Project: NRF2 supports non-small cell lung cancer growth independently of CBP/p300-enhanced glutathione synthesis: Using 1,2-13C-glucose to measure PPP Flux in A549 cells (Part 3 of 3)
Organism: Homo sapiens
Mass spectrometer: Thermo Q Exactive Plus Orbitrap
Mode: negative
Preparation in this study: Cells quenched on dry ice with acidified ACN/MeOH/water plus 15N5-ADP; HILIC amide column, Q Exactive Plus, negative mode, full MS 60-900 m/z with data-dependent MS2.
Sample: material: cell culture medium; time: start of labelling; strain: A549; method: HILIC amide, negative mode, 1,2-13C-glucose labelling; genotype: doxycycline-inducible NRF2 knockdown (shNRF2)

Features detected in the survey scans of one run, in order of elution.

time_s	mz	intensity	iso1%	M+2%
242	112.003	1.5e5	-	-
242	106.040	4.3e5	-	-
242	65.997	2.0e5	-	-
242	122.035	1.6e5	-	-
242	66.008	1.6e5	-	-
242	60.001	1.7e5	-	-
242	417.575	1.3e5	-	-
243	74.023	1.4e5	-	-
243	75.007	9.6e5	-	-
243	98.023	9.6e5	-	-
243	68.013	6.2e5	-	-
243	146.045	1.1e5	-	-
243	60.031	1.4e5	-	-
243	217.011	1.4e5	-	-
243	61.019	1.4e5	-	-
243	116.933	3.2e5	-	-
243	151.062	1.4e5	-	-
244	374.992	2.8e5	-	-
244	248.986	1.9e5	-	-
244	99.924	1.6e5	-	-
244	141.070	1.6e5	-	-
244	272.883	7.3e5	-	-
244	112.954	2.7e5	-	-
244	196.902	2.0e5	-	-
244	171.873	1.4e5	-	-
244	237.951	1.3e5	-	-
244	233.978	1.2e5	-	-
244	125.899	2.3e5	-	-
244	343.069	1.8e5	-	-
244	63.991	1.5e5	-	-
245	463.013	1.8e5	-	-
245	355.978	1.3e5	-	-
245	235.953	1.4e6	-	-
245	154.946	6.9e5	-	-
245	248.986	1.8e5	-	-
245	140.962	1.7e5	-	-
246	292.946	1.6e5	-	-
246	423.589	1.3e5	-	-
246	391.908	1.1e5	-	-
246	342.567	3.8e5	-	-
246	118.926	3.0e5	-	-
246	141.010	1.6e5	-	-
246	173.957	5.2e5	-	-
246	167.877	4.0e5	-	-
246	126.904	1.3e5	-	-
246	125.899	2.4e5	-	-
247	98.024	8.8e5	-	-
247	99.019	2.1e5	-	-
247	133.013	1.7e5	-	-
247	96.008	1.7e5	-	-
247	124.050	1.4e5	-	-
247	141.010	1.6e5	-	-
247	237.364	1.5e5	-	-
247	85.028	1.5e5	-	-
248	106.040	4.4e5	-	-
248	109.040	2.2e5	-	-
248	209.040	1.2e5	-	-
248	314.980	3.6e5	-	-
248	145.061	3.0e5	-	-
248	139.974	1.0e5	-	-
249	75.007	1.2e6	-	-
249	68.013	5.5e5	-	-
249	72.992	3.8e5	-	-
249	116.034	1.5e5	-	-
249	113.034	1.1e5	-	-
249	118.050	1.6e5	-	-
249	142.974	5.5e5	-	-
249	248.986	1.7e5	-	-
249	162.939	8.0e5	-	-
249	237.030	2.9e5	55	-
249	143.990	2.0e5	-	-
249	61.019	1.8e5	-	-
250	116.933	3.4e5	-	-
250	375.027	1.7e5	-	-
250	238.994	1.4e5	-	-
250	396.983	1.2e5	-	-
250	125.899	2.1e5	-	-
251	402.578	1.1e5	-	-
251	141.070	1.6e5	-	-
251	249.100	1.5e5	-	-
251	125.899	2.1e5	-	-
251	227.005	2.0e5	-	-
251	232.979	9.2e5	-	-
251	116.933	3.6e5	-	-
251	131.045	2.0e5	-	-
251	104.034	1.5e5	-	-
252	141.010	1.5e5	-	-
252	367.040	1.4e5	63	-
252	293.176	1.0e5	-	-
252	381.009	1.7e5	-	-
252	305.023	1.4e5	-	-
252	222.062	1.4e5	-	-
252	328.236	1.2e5	-	-
252	239.077	1.7e6	10	-
252	179.055	1.4e6	9	-
252	278.001	5.0e5	-	-
252	215.032	4.7e5	11	36
252	242.052	3.0e5	-	-
252	248.963	1.5e5	-	-
252	115.919	1.2e5	-	-
252	369.097	1.1e5	-	-
253	125.899	2.2e5	-	-
253	163.519	6.8e5	21	-
253	330.032	3.2e5	-	-
253	130.991	1.8e5	-	-
253	248.846	1.4e5	-	-
253	302.055	1.1e5	-	-
254	313.931	5.7e5	-	-
254	116.933	4.0e5	-	-
254	125.899	2.8e5	-	-
254	371.399	1.2e5	-	-
254	235.953	1.5e6	-	-
254	141.523	2.9e5	-	-
254	247.990	1.9e5	-	-
254	162.893	6.0e5	-	-
254	159.893	4.0e5	-	-
254	178.962	2.5e5	-	-
254	171.029	2.1e5	-	-
254	158.892	1.9e5	-	-
254	318.848	1.4e5	-	-
254	127.039	1.4e5	-	-
254	334.054	1.3e5	42	-
254	351.860	1.1e5	-	-
254	117.927	1.4e6	10	-
254	240.871	1.2e6	-	-
254	238.870	8.8e5	-	-
254	234.872	8.1e5	-	-
254	236.870	4.7e5	-	-
254	156.894	3.3e5	-	-
254	161.893	2.5e5	-	-
254	143.915	1.8e5	-	-
254	97.958	1.7e5	-	-
255	419.089	1.2e6	19	-
255	311.020	1.1e6	16	-
255	427.972	8.7e5	-	-
255	174.937	4.4e5	-	-
255	254.949	4.1e5	-	-
255	135.944	4.1e5	-	-
255	118.926	3.9e5	-	-
255	340.796	3.9e5	-	-
255	160.892	3.9e5	-	-
255	337.906	3.6e5	-	-
255	237.952	2.8e5	-	-
255	406.024	2.7e5	-	-
255	337.796	2.7e5	-	-
255	136.891	2.3e5	-	-
255	334.798	2.1e5	-	-
255	216.909	2.1e5	-	-
255	311.169	1.9e5	-	-
255	200.945	1.9e5	-	-
255	82.012	1.9e5	-	-
255	273.891	1.8e5	-	-
255	342.798	1.7e5	-	-
255	124.990	1.5e5	-	-
255	339.796	1.5e5	-	-
255	336.859	1.4e5	-	-
255	61.019	1.4e5	-	-
255	191.487	1.3e5	-	-
255	112.936	1.3e5	-	-
255	317.030	1.3e5	-	-
255	325.184	1.2e5	-	-
255	157.050	1.2e5	-	-
255	98.963	1.2e5	-	-
255	210.900	1.1e5	-	-
255	417.073	1.5e6	26	-
255	236.953	1.4e6	-	-
255	175.024	1.0e6	7	-
255	158.938	9.3e5	-	-
255	121.028	7.9e5	9	-
255	123.901	7.6e5	-	-
255	192.911	7.6e5	-	-
255	237.871	7.5e5	-	-
255	114.933	7.4e5	-	-
255	134.894	6.8e5	-	-
255	98.955	6.5e5	-	-
255	196.903	5.7e5	-	-
255	240.066	5.6e5	15	-
255	239.871	5.0e5	-	-
255	213.482	5.0e5	32	-
255	112.954	4.7e5	-	-
255	95.951	4.5e5	-	-
255	273.883	4.0e5	-	-
255	338.795	2.4e5	-	-
255	137.939	2.3e5	-	-
255	556.599	2.1e5	48	-
255	433.068	2.1e5	-	-
255	99.924	2.1e5	-	-
255	173.003	2.0e5	-	-
255	339.904	1.8e5	-	-
255	129.018	1.7e5	-	-
255	284.920	1.6e5	-	-
255	161.913	1.5e5	-	-
255	164.011	1.4e5	-	-
255	157.013	1.4e5	-	-
255	329.030	1.3e5	-	-
255	297.153	1.3e5	-	-
255	187.024	1.2e5	-	-
255	271.046	1.1e5	-	-
255	343.059	1.2e6	40	-
255	94.979	1.1e6	-	-
255	424.081	1.0e6	54	-
255	372.062	8.7e5	58	-
255	115.039	6.1e5	-	-
255	242.873	4.6e5	-	-
255	171.065	2.1e5	-	-
255	274.880	1.8e5	-	-
255	311.039	1.7e5	-	-
255	282.719	1.4e5	-	-
255	270.889	1.3e5	-	-
255	418.583	1.2e5	-	-
255	410.575	1.2e5	-	-
255	130.956	1.2e5	-	-
255	260.873	1.1e5	-	-
255	209.934	1.0e5	-	-
255	208.934	8.5e5	-	-
255	410.083	4.4e5	-	-
255	210.931	3.8e5	-	-
255	350.861	2.1e5	-	-
255	276.931	2.0e5	-	-
256	235.953	1.5e6	-	-
256	228.370	2.0e5	-	-
256	409.076	1.4e5	-	-
256	249.102	1.4e5	-	-
256	141.070	1.4e5	-	-
256	370.730	3.2e5	76	-
256	286.912	1.3e5	-	-
256	391.908	1.3e5	-	-
257	313.931	7.9e5	-	-
257	353.042	1.7e5	-	-
257	248.986	1.5e5	-	-
257	233.978	1.0e5	-	-
257	410.586	2.4e5	-	-
257	355.978	1.2e5	-	-
257	315.928	1.1e5	-	-
258	278.001	6.2e5	-	-
258	330.032	3.6e5	-	-
258	314.930	2.6e5	-	-
258	125.899	2.3e5	-	-
258	398.124	1.8e5	-	-
258	425.124	1.4e5	-	-
258	327.087	1.1e5	-	-
258	130.991	2.2e5	-	-
258	348.042	1.9e5	-	-
258	256.961	1.6e5	-	-
258	157.005	1.5e5	-	-
258	250.981	1.1e5	-	-
258	435.071	1.1e5	56	-
258	232.979	8.7e5	-	-
258	282.385	2.6e5	-	-
258	197.993	1.3e5	-	-
258	121.040	1.3e5	-	-
258	310.902	1.3e5	-	-
258	302.055	1.3e5	-	-
258	456.995	1.2e5	-	-
258	176.016	1.1e5	-	-
258	364.070	5.3e5	44	-
258	132.922	3.2e5	-	-
258	257.015	1.5e5	-	-
258	421.074	1.1e5	-	-
259	127.000	1.3e6	-	-
259	116.933	4.1e5	-	-
259	88.987	2.2e5	-	-
259	363.554	1.4e5	73	-
259	364.562	2.6e5	48	-
259	141.068	2.4e5	-	-
260	154.946	8.2e5	-	-
260	232.924	6.2e5	-	-
260	174.954	4.7e5	-	-
260	292.946	2.0e5	-	-
260	410.050	1.5e5	-	-
260	350.028	1.1e5	-	-
260	101.980	2.5e5	-	-
260	127.896	1.5e5	-	-
260	114.935	7.8e5	-	-
260	116.933	3.4e5	-	-
260	157.970	1.9e5	-	-
260	248.986	1.7e5	-	-
260	148.969	1.3e5	-	-
260	171.957	1.2e5	-	-
260	125.899	2.1e5	-	-
260	82.002	1.6e5	-	-
261	140.963	1.3e6	-	-
261	62.020	1.9e5	-	-
261	129.975	5.7e5	-	-
261	165.022	2.2e5	-	-
261	149.944	2.2e5	-	-
261	117.000	1.2e5	-	-
261	191.921	1.2e5	-	-
261	103.955	1.1e5	-	-
261	112.984	3.4e5	-	-
261	197.092	2.9e5	-	-
261	242.103	2.3e5	-	-
262	327.057	4.9e5	-	-
262	122.021	3.6e5	-	-
262	283.029	3.0e5	-	-
262	82.002	2.9e5	-	-
262	180.037	2.9e5	-	-
262	181.034	2.6e5	-	-
262	222.030	2.4e5	-	-
262	320.997	2.1e5	-	-
262	351.112	1.6e5	-	-
262	297.280	1.4e5	-	-
262	464.016	1.2e5	-	-
262	427.018	4.1e5	-	-
262	307.998	1.9e5	-	-
262	206.004	1.8e5	-	-
262	537.017	1.6e6	21	-
262	345.016	4.6e5	-	-
262	276.992	3.4e5	-	-
262	739.000	2.8e5	-	-
262	145.050	2.3e5	-	-
262	523.001	1.8e5	-	-
262	194.988	1.7e5	-	-
262	381.009	1.5e6	13	-
262	715.039	1.5e6	-	-
262	619.020	7.0e5	-	-
262	545.015	4.8e5	-	-
262	61.227	4.3e5	-	-
262	492.990	3.6e5	-	-
262	294.982	3.4e5	-	-
262	509.021	3.3e5	-	-
262	797.041	3.1e5	-	-
262	627.019	2.2e5	-	-
262	472.004	1.9e5	-	-
262	365.032	1.9e5	-	-
262	346.260	1.7e5	-	-
262	142.073	1.6e5	-	-
262	207.046	1.6e5	-	-
262	386.779	1.4e5	-	-
262	103.039	1.3e5	-	-
263	463.013	9.6e5	-	-
263	701.023	4.4e5	-	-
263	180.041	4.2e5	-	-
263	656.997	3.1e5	-	-
263	121.013	2.8e5	-	-
263	127.995	2.7e5	-	-
263	137.026	2.6e5	-	-
263	225.994	2.5e5	-	-
263	116.971	1.8e5	-	-
263	403.000	1.8e5	-	-
263	76.256	1.7e5	-	-
263	238.994	1.4e5	-	-
263	181.009	1.1e6	-	-
263	456.017	4.6e5	-	-
263	82.002	3.8e5	-	-
263	574.993	3.7e5	-	-
263	358.995	2.7e5	-	-
263	171.102	2.2e5	-	-
263	410.987	2.2e5	-	-
263	95.979	1.6e5	-	-
263	109.985	1.4e5	-	-
263	117.054	1.0e5	-	-
263	263.013	4.3e5	-	-
263	125.004	3.4e5	-	-
263	120.019	2.8e5	-	-
263	185.154	2.8e5	-	-
263	143.022	2.6e5	-	-
263	197.048	1.8e5	-	-
263	265.075	1.0e6	-	-
263	267.090	9.3e5	-	-
263	215.014	8.2e5	-	-
263	249.025	6.3e5	-	-
263	154.993	5.7e5	-	-
263	120.015	4.7e5	-	-
263	130.930	2.7e5	-	-
263	95.980	1.8e5	-	-
263	116.024	1.4e5	-	-
264	129.975	5.4e5	-	-
264	147.946	5.1e5	-	-
264	217.011	3.2e5	-	-
264	248.847	1.4e5	-	-
264	114.935	7.2e5	-	-
264	169.876	2.2e5	-	-
264	269.249	1.8e5	-	-
264	83.024	7.8e5	-	-
264	248.986	1.5e5	-	-
264	157.970	1.4e5	-	-
264	127.002	1.3e5	-	-
265	101.980	2.8e5	-	-
265	350.028	1.0e5	-	-
265	351.012	1.4e6	14	-
265	175.002	1.4e6	21	-
265	205.012	1.1e6	25	-
265	154.946	6.9e5	-	-
265	153.007	4.9e5	-	-
265	216.004	3.0e5	-	-
265	96.975	2.8e5	-	-
265	117.018	2.7e5	-	-
265	163.518	2.3e5	-	-
266	196.052	1.6e6	-	-
266	120.522	1.4e6	-	-
266	148.969	1.2e5	-	-
266	142.517	1.6e6	-	-
266	212.979	1.1e6	-	-
266	285.040	5.6e5	-	-
266	125.899	3.0e5	-	-
266	206.500	2.6e5	-	-
266	249.100	1.3e5	-	-
266	424.081	1.1e5	-	-
266	96.968	9.7e5	-	-
